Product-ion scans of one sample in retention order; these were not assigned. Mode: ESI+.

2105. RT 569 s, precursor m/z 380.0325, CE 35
{311.9274, 100}

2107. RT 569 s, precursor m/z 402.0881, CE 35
{393.3591, 100};{383.3982, 91};{175.1031, 79};{352.9720, 75};{376.3188, 35};{385.0352, 32};{240.2448, 23};{375.1463, 15};{338.0280, 9};{151.9655, 7}

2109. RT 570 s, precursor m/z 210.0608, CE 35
{192.9455, 100};{174.9944, 6}

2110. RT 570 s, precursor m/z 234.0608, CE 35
{216.2034, 100};{206.0778, 10};{217.1754, 9};{128.1527, 9};{109.1420, 7};{116.1333, 6};{189.9855, 5};{174.1729, 4};{178.2247, 3};{150.1975, 3};{172.0704, 3};{188.0554, 3};{218.9848, 3};{148.0734, 3};{176.1414, 3};{121.1324, 2};{124.1353, 2};{159.9999, 2};{192.1484, 2};{174.7867, 2};{193.0498, 2};{161.0512, 1}

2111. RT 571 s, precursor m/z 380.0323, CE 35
{311.8975, 100}

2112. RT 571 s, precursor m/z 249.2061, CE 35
{173.0988, 100};{115.0984, 28};{231.0717, 10};{101.0859, 7};{175.0386, 5};{193.1743, 3};{132.9871, 2};{134.9405, 1}

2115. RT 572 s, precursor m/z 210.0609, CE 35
{192.9348, 100};{175.0943, 5}

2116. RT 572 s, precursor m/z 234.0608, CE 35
{215.9732, 100};{206.0020, 23};{190.1193, 9};{198.0915, 8};{188.2130, 7};{217.1235, 6};{148.1492, 5};{193.0465, 5};{116.1417, 4};{135.1005, 3};{119.1042, 3};{171.9278, 3};{149.1368, 2};{137.0550, 2};{120.0332, 1};{210.9617, 1}

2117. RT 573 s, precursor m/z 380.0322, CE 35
{311.9501, 100}

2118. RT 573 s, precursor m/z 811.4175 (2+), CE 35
{736.7628, 100};{680.2368, 60};{737.4890, 29};{788.2568, 18};{1165.5355, 17};{666.2262, 14};{680.9639, 13};{722.7902, 13};{793.6600, 10};{1164.4999, 9};{1222.5190, 8};{1066.5463, 7};{788.9796, 6};{1166.4825, 6};{728.0702, 5};{723.4437, 5};{1065.3083, 4};{666.8980, 4};{1221.5895, 4};{995.3935, 4};{794.6577, 4};{1223.4674, 4}

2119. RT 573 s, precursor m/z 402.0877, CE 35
{240.0762, 100};{314.8907, 60};{270.2861, 51};{369.0282, 35};{304.2596, 32};{288.1985, 30};{212.0913, 26};{325.3979, 24};{385.0579, 21};{177.0973, 17};{383.8098, 14};{371.9662, 12};{384.4108, 11}

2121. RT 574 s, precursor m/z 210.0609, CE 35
{192.9838, 100};{175.0235, 5}

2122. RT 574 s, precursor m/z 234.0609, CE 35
{216.2083, 100};{190.0334, 19};{148.1399, 12};{177.2259, 10};{218.9479, 10};{215.2626, 8};{201.8055, 8};{171.9358, 7};{122.1180, 7};{217.0487, 6};{137.0155, 6};{152.1148, 4};{206.2432, 4};{192.9870, 4};{197.1532, 3};{105.0618, 2};{134.0154, 2};{198.1524, 2};{180.1695, 2};{191.1194, 2};{181.0500, 2};{158.0631, 2}

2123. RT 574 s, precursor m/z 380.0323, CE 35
{311.9591, 100}

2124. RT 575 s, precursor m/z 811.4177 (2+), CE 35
{737.0591, 100};{680.6323, 42};{680.0244, 20};{1165.5649, 17};{736.3123, 12};{723.1105, 12};{666.3713, 11};{788.2650, 11};{793.6778, 10};{1164.5059, 8};{788.8855, 8};{1222.5154, 7};{1066.4993, 6};{1166.4973, 6};{737.9011, 5};{722.4880, 5};{1065.5221, 5};{728.3180, 4};{995.5250, 3};{801.9037, 3};{1223.5542, 3};{308.2255, 3}

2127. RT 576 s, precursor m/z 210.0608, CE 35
{192.9240, 100};{175.0990, 5}

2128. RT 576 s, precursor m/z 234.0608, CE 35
{216.1277, 100};{128.0172, 16};{190.1301, 13};{198.2283, 12};{188.1922, 9};{201.9483, 9};{163.1865, 8};{191.1515, 5};{171.9058, 5};{211.2390, 4};{215.0195, 3};{191.8687, 3};{193.0355, 3};{96.1247, 3};{113.0625, 2};{168.1710, 2};{200.0939, 2};{214.2289, 2};{206.0258, 1}

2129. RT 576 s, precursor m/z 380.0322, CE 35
{311.9380, 100}

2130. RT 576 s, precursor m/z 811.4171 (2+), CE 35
{736.7681, 100};{680.2596, 52};{737.5240, 34};{788.5563, 20};{1165.4762, 15};{681.0296, 15};{722.7776, 13};{666.2040, 10};{1164.4724, 9};{793.5851, 8};{1222.5393, 7};{1066.4393, 7};{1166.5851, 6};{723.5424, 5};{1065.3291, 5};{1221.5610, 4};{794.2839, 4};{994.6415, 3};{995.4858, 3};{727.9429, 3};{667.0142, 3};{1067.5356, 3}

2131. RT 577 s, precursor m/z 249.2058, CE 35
{173.0314, 100};{115.0383, 28};{117.0624, 16};{231.0828, 14};{175.1642, 10};{101.0884, 7};{189.2343, 4};{193.2026, 2};{203.2085, 2};{221.1295, 2};{139.1388, 2};{191.0514, 2};{205.1336, 1};{156.9370, 1}

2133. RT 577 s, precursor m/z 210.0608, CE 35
{192.9531, 100};{174.9650, 6}

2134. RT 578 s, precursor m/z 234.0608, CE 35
{216.0473, 100};{206.2294, 19};{128.0853, 17};{189.7906, 11};{169.0809, 7};{145.0498, 5};{156.1409, 3};{172.0646, 3};{193.1816, 3};{150.1573, 3};{152.0296, 2};{198.1670, 2};{204.0680, 2};{162.1936, 2};{188.1411, 2};{205.1402, 1}

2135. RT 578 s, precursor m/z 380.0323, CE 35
{311.9690, 100}

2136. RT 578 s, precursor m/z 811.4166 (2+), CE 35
{736.7740, 100};{680.2209, 48};{737.4541, 36};{1165.5641, 20};{788.3112, 17};{681.0129, 15};{722.8525, 15};{666.2369, 12};{1164.6277, 10};{794.1282, 9};{728.1298, 9};{1066.5310, 8};{1222.5619, 8};{789.0174, 7};{1166.4640, 6};{666.9315, 5};{995.4294, 5};{793.3945, 4};{802.1016, 4};{1065.4709, 4};{723.6163, 3};{308.2412, 3}

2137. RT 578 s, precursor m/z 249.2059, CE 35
{173.0229, 100};{115.0419, 30};{117.1410, 11};{231.2030, 9};{175.0805, 7};{101.0317, 5};{191.1038, 2};{193.1803, 1}

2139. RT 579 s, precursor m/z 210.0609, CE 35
{192.9292, 100};{174.9702, 7}

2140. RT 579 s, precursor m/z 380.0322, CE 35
{311.9100, 100}

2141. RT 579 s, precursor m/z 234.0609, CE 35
{172.1410, 100};{198.0806, 62};{225.2712, 49};{162.1423, 46};{206.2046, 39};{219.1124, 34};{148.8827, 30};{218.1357, 29};{190.0696, 27};{122.0759, 22};{106.9931, 19};{138.0847, 19};{88.1165, 19};{163.0507, 14};{190.8451, 12};{151.0248, 11};{175.1118, 10};{123.9286, 10};{156.1166, 10};{148.0461, 6};{193.1897, 6};{104.0846, 6}

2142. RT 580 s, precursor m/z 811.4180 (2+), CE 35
{736.7924, 100};{680.2440, 47};{737.4582, 31};{723.0372, 19};{1165.4573, 18};{680.9772, 16};{788.3784, 15};{666.2292, 15};{793.6494, 12};{1222.6819, 11};{789.1251, 8};{1164.4941, 7};{1066.4401, 7};{728.2566, 6};{1166.5117, 6};{666.9520, 5};{995.3716, 4};{1221.6053, 4};{802.0906, 3};{1065.3455, 3};{794.4739, 3};{308.3046, 2}

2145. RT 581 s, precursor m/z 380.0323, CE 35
{311.9405, 100}

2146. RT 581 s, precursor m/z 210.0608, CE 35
{192.9069, 100};{174.9715, 6}

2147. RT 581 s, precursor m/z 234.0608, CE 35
{216.2039, 100};{190.1831, 36};{198.1491, 12};{128.1117, 9};{215.1450, 9};{137.1564, 9};{172.1548, 8};{130.0584, 7};{116.0528, 7};{162.9833, 6};{95.8990, 5};{173.0350, 5};{193.0207, 5};{205.8583, 4};{191.0338, 4};{119.1604, 4};{177.0924, 3};{144.0668, 3};{149.0979, 2};{159.1459, 2};{149.9876, 2};{217.1514, 2}

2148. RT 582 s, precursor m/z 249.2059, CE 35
{173.0184, 100};{115.0462, 34};{231.1187, 13};{117.1470, 12};{174.9410, 11};{193.1725, 3};{189.2358, 2};{133.0037, 2};{149.1868, 2};{134.9944, 2};{220.1993, 1};{203.0607, 1}

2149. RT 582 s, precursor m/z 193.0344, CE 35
{175.0448, 100};{152.0123, 16};{165.1419, 6};{151.1186, 3};{137.1310, 3};{157.0871, 3};{117.1341, 3};{120.9811, 2};{184.1518, 2};{161.0652, 2}

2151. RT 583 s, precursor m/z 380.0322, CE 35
{311.9395, 100}

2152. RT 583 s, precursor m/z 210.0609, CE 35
{192.9096, 100};{175.0526, 5}

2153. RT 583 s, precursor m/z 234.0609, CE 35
{190.1384, 100};{206.2153, 40};{188.1449, 39};{217.1437, 30};{197.9497, 12};{107.1477, 12};{162.1510, 11};{193.1523, 10};{167.1956, 9};{128.1493, 9};{144.1297, 9};{118.9858, 8};{207.2546, 8};{131.0784, 8};{172.0524, 8};{120.0639, 4};{136.0592, 3};{187.0346, 3};{177.1981, 3}

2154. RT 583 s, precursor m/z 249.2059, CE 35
{173.0248, 100};{115.1497, 28};{117.1580, 16};{231.1302, 8};{175.1328, 7};{101.0895, 7};{189.1810, 2};{133.1212, 2};{191.1578, 2};{135.1081, 1};{159.0212, 1}

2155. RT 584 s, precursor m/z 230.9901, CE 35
{212.9970, 100};{199.1784, 49};{222.2349, 28};{175.0423, 24};{203.1915, 23};{188.9604, 23};{216.0888, 23};{147.1083, 19};{156.1662, 18};{169.0188, 17};{129.1583, 14};{216.8663, 13};{196.1834, 11};{113.0993, 7};{159.1039, 5};{124.9886, 2}

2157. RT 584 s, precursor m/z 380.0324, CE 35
{311.9147, 100}

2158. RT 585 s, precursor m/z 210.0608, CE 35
{192.9818, 100};{174.9683, 6};{164.1530, 1}

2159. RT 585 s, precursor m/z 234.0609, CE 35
{216.1516, 100};{206.0446, 67};{189.9146, 30};{198.0888, 24};{128.0318, 23};{169.1394, 18};{188.0442, 18};{192.9440, 16};{225.9012, 14};{177.9634, 12};{192.1905, 10};{151.1757, 10};{204.2108, 9};{199.0824, 8};{172.1637, 8};{120.9928, 7};{148.1209, 6};{150.0320, 5};{121.8785, 4};{225.2040, 4};{187.0801, 4};{117.9929, 3}

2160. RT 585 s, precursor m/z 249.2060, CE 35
{173.1520, 100};{115.0735, 37};{117.0647, 17};{231.0186, 12};{175.0339, 10};{101.0623, 6};{189.2150, 2};{133.1656, 1};{191.0032, 1}

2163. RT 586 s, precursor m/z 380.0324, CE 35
{311.9371, 100}

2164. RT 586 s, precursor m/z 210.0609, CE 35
{192.8988, 100};{174.9986, 6};{164.0728, 2}

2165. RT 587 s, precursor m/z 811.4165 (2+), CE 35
{737.0338, 100};{680.2381, 38};{1165.4916, 16};{680.9260, 15};{736.3344, 12};{666.1574, 11};{788.3270, 10};{723.0624, 10};{789.0232, 8};{1222.5647, 7};{1164.4653, 6};{793.6169, 6};{1166.4353, 5};{1066.4452, 5};{727.8329, 4};{667.0560, 4};{1065.4369, 3};{802.0574, 3};{994.5108, 3};{722.4382, 2};{794.4321, 2};{995.4550, 2}

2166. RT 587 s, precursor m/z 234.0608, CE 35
{216.1051, 100};{205.9902, 24};{193.1000, 23};{190.1126, 21};{198.1227, 20};{217.2571, 19};{187.9983, 16};{84.0934, 11};{96.0565, 9};{162.1651, 8};{192.1062, 7};{160.0172, 5};{116.1058, 4};{109.1457, 4};{191.1069, 3};{149.0084, 3};{165.1434, 3};{128.1329, 3};{178.1665, 3};{202.1677, 2};{174.1238, 2};{106.1191, 1}

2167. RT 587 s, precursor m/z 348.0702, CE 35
{136.0669, 100};{119.0246, 4}

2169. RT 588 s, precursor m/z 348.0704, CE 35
{136.0422, 100};{119.0670, 5}

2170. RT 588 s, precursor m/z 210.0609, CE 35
{193.0028, 100};{175.0305, 5};{164.1437, 2}

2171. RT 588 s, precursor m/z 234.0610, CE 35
{216.1772, 100};{188.0179, 22};{217.2085, 17};{215.0544, 15};{193.1922, 11};{189.9844, 10};{134.1157, 10};{173.0421, 9};{84.0448, 9};{206.1424, 9};{191.8854, 8};{148.1443, 8};{164.2042, 8};{225.1765, 6};{177.2066, 6};{198.0718, 6};{149.1357, 6};{162.0618, 4};{218.0477, 4};{123.1145, 3};{145.1903, 3};{122.1314, 3}

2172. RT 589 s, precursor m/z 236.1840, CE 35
{166.0751, 100};{151.1555, 9};{180.1408, 7};{218.1448, 5};{208.1759, 4};{221.1221, 3};{179.1012, 2};{176.1298, 2}

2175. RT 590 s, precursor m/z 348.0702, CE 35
{136.1062, 100};{119.1488, 5}

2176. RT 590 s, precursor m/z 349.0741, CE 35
{137.0728, 100};{136.0553, 95};{120.1057, 5};{119.0618, 4};{330.9847, 2}

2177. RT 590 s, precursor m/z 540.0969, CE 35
{348.2003, 100};{522.7239, 49};{471.7888, 43};{420.4188, 42};{345.9956, 27};{478.2401, 20};{296.0270, 18};{424.2516, 13};{323.2368, 10};{184.1729, 9};{520.1183, 9};{421.3831, 8};{393.9227, 8};{308.2954, 7};{178.8324, 6};{198.1292, 5};{450.0992, 5};{504.3319, 4};{425.7852, 3};{326.1279, 3}

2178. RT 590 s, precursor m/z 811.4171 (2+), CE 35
{736.7900, 100};{680.2573, 57};{737.5125, 32};{788.5119, 24};{1165.5024, 22};{680.9861, 17};{666.5827, 13};{722.7740, 12};{1222.5535, 11};{1164.5588, 10};{1066.4600, 8};{728.0041, 7};{1166.5408, 6};{1065.3966, 6};{793.8171, 6};{723.4379, 6};{665.9502, 4};{802.1740, 4};{1067.3662, 4};{995.3864, 3};{994.4495, 3};{1223.5154, 3}

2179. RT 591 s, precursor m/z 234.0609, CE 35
{216.0947, 100};{188.1343, 96};{217.1287, 32};{171.1679, 15};{147.0993, 11};{187.0627, 11};{201.7942, 7};{129.1388, 7};{198.0498, 6};{130.1360, 5};{206.1590, 5};{146.0736, 4};{142.0397, 3};{172.2089, 3};{164.0793, 3};{150.1236, 3};{145.1509, 3};{176.2283, 2};{148.1770, 2};{77.0525, 2};{192.0164, 2};{136.1644, 2}

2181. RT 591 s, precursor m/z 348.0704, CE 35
{136.0522, 100};{119.1152, 5}

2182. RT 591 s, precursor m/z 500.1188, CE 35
{308.3223, 100};{410.0268, 68};{482.1792, 62};{179.0200, 51};{366.2907, 34};{353.1372, 34};{382.3617, 31};{463.9031, 19};{471.1899, 15};{348.8267, 15};{345.2756, 13};{440.5046, 12};{263.1611, 12};{334.6808, 11};{322.2733, 11};{397.4805, 10};{402.2929, 9};{234.1159, 8};{272.0568, 7};{369.2244, 7};{483.5861, 7};{324.8648, 7}

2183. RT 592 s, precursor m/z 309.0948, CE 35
{180.0958, 100};{179.0702, 87};{162.0549, 30};{234.0752, 27};{163.0508, 26};{291.1115, 11};{233.1388, 7};{292.1574, 3};{144.9692, 3};{144.0367, 2};{246.1372, 2};{273.1603, 2};{245.1689, 2};{216.1094, 1};{116.9975, 1};{281.1407, 1}

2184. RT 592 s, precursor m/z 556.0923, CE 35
{364.1957, 100};{538.3068, 42};{331.1512, 16};{460.5059, 15};{475.8129, 13};{363.0462, 12};{535.3021, 11};{379.3785, 9};{539.5701, 8};{465.7968, 8};{179.2163, 7};{531.1357, 7};{435.2684, 6};{427.0732, 3};{449.1046, 3};{191.2330, 2};{356.0120, 2};{362.2414, 2};{407.1498, 2};{439.7084, 1};{519.8730, 1}

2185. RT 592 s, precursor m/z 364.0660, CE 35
{152.0876, 100};{135.0117, 4}

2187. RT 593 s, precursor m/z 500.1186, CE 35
{428.2997, 100};{481.9149, 99};{308.1060, 80};{403.1059, 69};{404.7219, 68};{395.2293, 64};{341.3107, 51};{274.1301, 51};{338.0750, 45};{328.3614, 42};{393.7701, 39};{342.4201, 30};{410.1223, 29};{336.9317, 24};{409.1288, 24};{218.1008, 16};{320.0817, 16};{157.1649, 9}

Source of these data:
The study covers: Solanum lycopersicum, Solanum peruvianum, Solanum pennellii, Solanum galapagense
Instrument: LTQ-FT (Thermo Fisher Scientific)
Run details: cultivar: LA3858; organism: Solanum peruvianum; tissue: fruit
Project: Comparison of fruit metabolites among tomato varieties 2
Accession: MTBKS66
